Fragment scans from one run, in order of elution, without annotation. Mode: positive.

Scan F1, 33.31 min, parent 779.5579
"184.131","156"
"416.442","212"
"638.664","589"
"655.792","168"
"689.672","239"
"719.669","192"
"720.699","150"
"721.736","247"
"761.679","999"
"762.653","166"

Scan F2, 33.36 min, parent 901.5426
"641.608","999"
"707.729","49"
"841.783","60"
"843.723","119"
"883.680","318"

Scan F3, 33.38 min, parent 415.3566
"175.106","53"
"338.377","155"
"355.407","52"
"359.389","54"
"369.307","66"
"370.357","69"
"379.414","404"
"380.386","75"
"397.375","999"
"398.308","255"

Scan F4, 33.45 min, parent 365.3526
"347.411","999"
"348.400","182"

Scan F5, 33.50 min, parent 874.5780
"184.081","152"
"506.469","102"
"688.612","96"
"689.749","412"
"702.693","83"
"746.620","366"
"824.748","70"
"838.630","99"
"840.710","86"
"856.727","999"

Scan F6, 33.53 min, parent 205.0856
"135.143","61"
"145.049","47"
"149.080","999"
"163.881","319"
"187.238","166"

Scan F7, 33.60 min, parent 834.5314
"184.059","215"
"622.516","83"
"649.730","999"
"678.545","101"
"734.561","219"
"747.602","283"
"775.619","229"
"799.721","117"
"800.692","407"
"816.731","713"

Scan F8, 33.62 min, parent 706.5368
"184.042","999"
"688.626","180"
"689.693","65"

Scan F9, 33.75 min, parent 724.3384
"364.366","405"
"583.653","483"
"625.619","387"
"626.673","278"
"664.656","153"
"666.650","133"
"705.648","237"
"706.624","999"
"707.616","202"
"715.341","118"

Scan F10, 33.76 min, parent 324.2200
"97.130","158"
"156.172","45"
"268.317","104"
"279.208","999"
"306.338","550"

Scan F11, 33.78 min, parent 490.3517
"95.085","626"
"103.040","581"
"109.101","999"
"113.864","420"
"123.117","554"
"184.074","765"
"328.816","417"
"373.120","424"
"449.357","440"
"475.072","386"

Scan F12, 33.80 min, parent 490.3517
"151.196","53"
"329.232","118"
"455.470","201"
"472.525","334"
"473.424","999"

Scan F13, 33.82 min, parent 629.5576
"441.437","45"
"460.521","70"
"490.539","413"
"516.608","69"
"517.560","999"
"518.527","50"
"571.677","43"
"583.594","85"
"611.561","104"
"612.679","44"

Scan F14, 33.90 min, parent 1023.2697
"909.854","334"
"910.789","156"
"914.215","179"
"963.910","166"
"979.298","229"
"987.798","258"
"991.779","166"
"1004.726","479"
"1005.724","999"
"1006.958","183"

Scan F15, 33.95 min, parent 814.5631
"184.081","158"
"496.533","120"
"629.693","133"
"634.547","204"
"673.648","130"
"674.589","497"
"778.687","72"
"796.704","999"
"797.460","42"

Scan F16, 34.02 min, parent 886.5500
"342.402","79"
"625.703","135"
"626.684","999"
"701.747","134"
"799.616","51"
"827.709","117"
"850.698","72"
"852.835","44"
"854.573","43"
"868.766","444"

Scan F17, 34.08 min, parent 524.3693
"184.128","212"
"506.528","999"
"507.528","54"

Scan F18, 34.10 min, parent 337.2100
"111.136","61"
"125.156","120"
"237.170","43"
"277.290","250"
"281.337","58"
"295.239","52"
"319.368","999"
"320.384","142"

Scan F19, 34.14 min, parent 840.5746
"184.100","89"
"622.609","60"
"655.710","287"
"699.677","67"
"700.712","45"
"781.679","144"
"804.791","55"
"806.768","51"
"822.726","999"
"823.514","62"

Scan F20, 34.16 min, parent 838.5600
"184.067","115"
"496.574","84"
"620.528","165"
"653.612","279"
"660.552","302"
"697.682","173"
"779.693","213"
"795.766","76"
"802.634","65"
"820.669","999"

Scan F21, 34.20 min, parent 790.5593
"184.102","217"
"605.722","775"
"649.660","48"
"650.605","50"
"690.692","43"
"756.794","155"
"772.708","999"
"773.674","60"

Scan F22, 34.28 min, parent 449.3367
"139.155","55"
"149.082","47"
"165.152","49"
"309.387","50"
"389.475","256"
"391.391","176"
"405.976","49"
"413.487","160"
"431.482","999"
"432.407","190"

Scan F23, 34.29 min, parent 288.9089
"96.940","255"
"106.086","999"
"124.087","345"
"134.947","274"
"141.153","238"
"214.787","244"
"264.908","297"
"268.728","254"
"271.170","345"
"278.259","289"

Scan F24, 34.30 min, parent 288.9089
"149.104","102"
"165.149","90"
"166.128","276"
"202.130","79"
"205.239","164"
"215.194","107"
"247.310","108"
"253.314","84"
"271.320","999"
"272.273","164"

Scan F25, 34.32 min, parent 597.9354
"538.177","61"
"539.391","42"
"579.565","215"
"580.595","999"
"581.647","198"

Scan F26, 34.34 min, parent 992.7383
"277.203","478"
"295.203","447"
"333.252","165"
"351.328","273"
"515.447","231"
"517.419","184"
"535.460","295"
"627.526","677"
"645.552","999"
"663.515","238"

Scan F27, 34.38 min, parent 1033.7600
"685.640","145"
"721.875","88"
"863.830","104"
"913.640","135"
"948.758","103"
"973.543","154"
"980.487","94"
"997.961","999"
"998.831","354"
"1015.756","514"

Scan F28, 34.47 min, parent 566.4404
"369.428","613"
"503.655","82"
"506.564","216"
"507.496","103"
"508.594","107"
"521.685","160"
"530.747","140"
"531.614","158"
"548.529","928"
"549.543","999"

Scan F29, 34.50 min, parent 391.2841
"113.071","397"
"148.992","915"
"167.041","187"
"261.220","192"
"279.222","999"
"373.400","54"
"374.274","41"

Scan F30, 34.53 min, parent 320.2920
"139.111","95"
"152.198","115"
"165.193","85"
"187.238","79"
"260.313","183"
"262.313","105"
"290.309","65"
"302.253","999"
"303.277","469"
"311.317","110"

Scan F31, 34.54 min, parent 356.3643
"109.102","69"
"284.331","999"
"285.011","123"
"285.335","96"
"286.010","222"
"287.005","170"
"295.300","134"
"300.325","300"
"328.358","75"
"338.343","797"

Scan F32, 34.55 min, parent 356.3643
"230.254","65"
"268.163","193"
"269.143","87"
"295.279","154"
"297.218","68"
"310.345","145"
"311.293","182"
"315.271","63"
"338.370","999"
"339.330","563"

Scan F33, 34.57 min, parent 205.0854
"145.047","408"
"148.076","357"
"179.817","391"
"205.085","999"

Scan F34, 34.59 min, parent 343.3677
"232.170","206"
"240.232","210"
"255.121","138"
"262.888","123"
"271.318","116"
"312.297","999"
"321.948","91"

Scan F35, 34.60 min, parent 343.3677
"231.194","109"
"240.201","210"
"243.184","101"
"269.274","87"
"283.335","137"
"287.262","112"
"298.290","96"
"312.373","506"
"325.334","999"
"326.315","228"

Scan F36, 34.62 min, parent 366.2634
"123.130","41"
"306.365","66"
"307.349","179"
"330.404","64"
"347.369","68"
"348.384","999"
"349.339","323"

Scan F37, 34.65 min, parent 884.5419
"171.138","406"
"184.073","999"
"227.200","127"
"283.263","401"

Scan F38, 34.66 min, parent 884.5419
"283.310","389"
"624.584","112"
"699.700","161"
"784.687","110"
"797.595","132"
"825.726","116"
"848.635","110"
"850.777","128"
"866.750","999"
"867.858","169"

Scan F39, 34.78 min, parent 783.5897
"184.028","401"
"364.268","164"
"365.386","136"
"419.338","145"
"420.290","205"
"642.629","460"
"659.617","86"
"724.661","156"
"765.606","999"
"766.457","109"

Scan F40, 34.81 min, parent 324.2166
"264.279","55"
"279.250","999"
"289.321","93"
"306.306","250"

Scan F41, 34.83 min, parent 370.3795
"129.051","348"
"133.124","57"
"147.082","294"
"177.197","59"
"241.246","233"
"259.281","999"
"297.362","75"
"313.252","45"
"339.386","53"
"355.144","281"

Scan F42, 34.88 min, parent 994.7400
"277.277","460"
"278.256","412"
"295.260","443"
"296.249","338"
"351.310","335"
"628.610","714"
"629.583","814"
"646.607","915"
"647.678","999"
"977.859","371"

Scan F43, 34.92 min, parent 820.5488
"184.035","946"
"635.618","41"
"679.676","101"
"761.684","315"
"777.628","74"
"802.684","999"

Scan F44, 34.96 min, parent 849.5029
"385.374","767"
"392.441","108"
"393.453","110"
"465.395","92"
"664.803","209"
"757.674","93"
"790.687","175"
"813.834","93"
"831.668","999"
"832.752","103"

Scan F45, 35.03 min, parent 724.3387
"120.966","51"
"146.981","101"
"184.073","630"
"185.077","45"
"227.201","58"
"361.270","74"
"541.385","999"
"603.534","82"
"625.507","69"
"665.377","290"

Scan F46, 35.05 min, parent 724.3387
"361.404","130"
"364.342","423"
"583.571","242"
"625.624","317"
"626.796","182"
"665.594","999"
"666.693","97"
"705.653","201"
"706.654","620"
"707.707","97"

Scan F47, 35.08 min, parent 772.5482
"184.069","999"
"631.583","54"
"754.664","528"

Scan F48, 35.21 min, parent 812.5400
"146.981","74"
"184.073","999"
"207.998","68"
"541.385","261"
"611.463","85"
"629.474","403"
"665.378","266"
"724.451","109"
"753.467","74"
"812.537","56"

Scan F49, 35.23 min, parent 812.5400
"184.060","128"
"627.634","438"
"629.586","88"
"643.519","59"
"671.625","58"
"724.585","999"
"735.583","225"
"753.560","958"
"794.658","649"
"795.655","207"

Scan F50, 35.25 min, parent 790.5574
"184.037","50"
"605.722","123"
"690.551","55"
"754.668","87"
"756.666","243"
"772.669","999"

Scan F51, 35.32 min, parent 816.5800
"184.049","220"
"631.698","68"
"675.650","80"
"780.743","41"
"782.735","147"
"798.697","999"

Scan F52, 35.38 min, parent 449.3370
"123.163","254"
"151.168","194"
"309.342","288"
"349.414","217"
"389.463","999"
"391.404","688"
"403.448","335"
"414.413","237"
"433.254","175"
"440.518","225"

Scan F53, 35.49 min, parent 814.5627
"184.049","294"
"496.494","47"
"594.502","198"
"629.654","125"
"634.508","59"
"673.571","185"
"755.665","129"
"778.657","104"
"780.670","49"
"796.651","999"

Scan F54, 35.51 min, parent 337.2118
"109.131","160"
"121.150","83"
"123.066","178"
"149.153","100"
"151.179","187"
"161.184","132"
"245.271","116"
"277.196","232"
"301.346","193"
"319.341","999"

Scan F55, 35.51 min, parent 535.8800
"149.045","639"
"281.051","805"
"299.061","999"
"320.919","184"
"344.976","291"
"358.844","209"
"359.028","155"
"415.037","364"
"417.857","694"
"476.870","354"

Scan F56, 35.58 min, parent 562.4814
"98.984","208"
"137.000","584"
"155.010","999"
"184.074","283"
"193.026","229"
"211.035","282"
"278.223","543"
"426.402","656"
"427.249","640"
"503.346","242"

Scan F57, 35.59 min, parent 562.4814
"426.471","644"
"427.389","416"
"502.520","213"
"503.486","137"
"504.510","172"
"517.496","169"
"530.450","120"
"544.493","999"
"545.511","791"
"546.641","115"

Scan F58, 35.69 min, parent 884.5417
"678.355","79"
"699.730","220"
"797.641","82"
"824.673","91"
"825.723","166"
"848.856","87"
"850.826","91"
"852.755","98"
"866.788","999"
"867.806","130"

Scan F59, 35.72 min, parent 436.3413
"391.303","999"
"418.346","149"
"419.388","49"

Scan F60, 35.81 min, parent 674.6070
"284.353","999"
"656.617","77"
"657.651","65"

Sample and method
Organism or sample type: Mus musculus; MERS coronavirus
Instrument: LTQ Orbitrap Velos
Study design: Lipidomics of lungs from hDPP4 transgenic mice infected with mouse-adapted icMERS-CoV at two doses, compared with mock-infected controls, sampled on days 2, 4 and 7. The study is part of a multi-omics compendium of host responses to viral infection.
Run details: time: day 4; strain: C57BL/6J-hDPP4; method: lipidomics LC-MS/MS positive mode, LTQ Orbitrap Velos, HSS T3; material: lung; treatment: icMERS-CoV MA1 infection, 5x10^6 pfu; dose: 5x10^6 pfu
Dataset: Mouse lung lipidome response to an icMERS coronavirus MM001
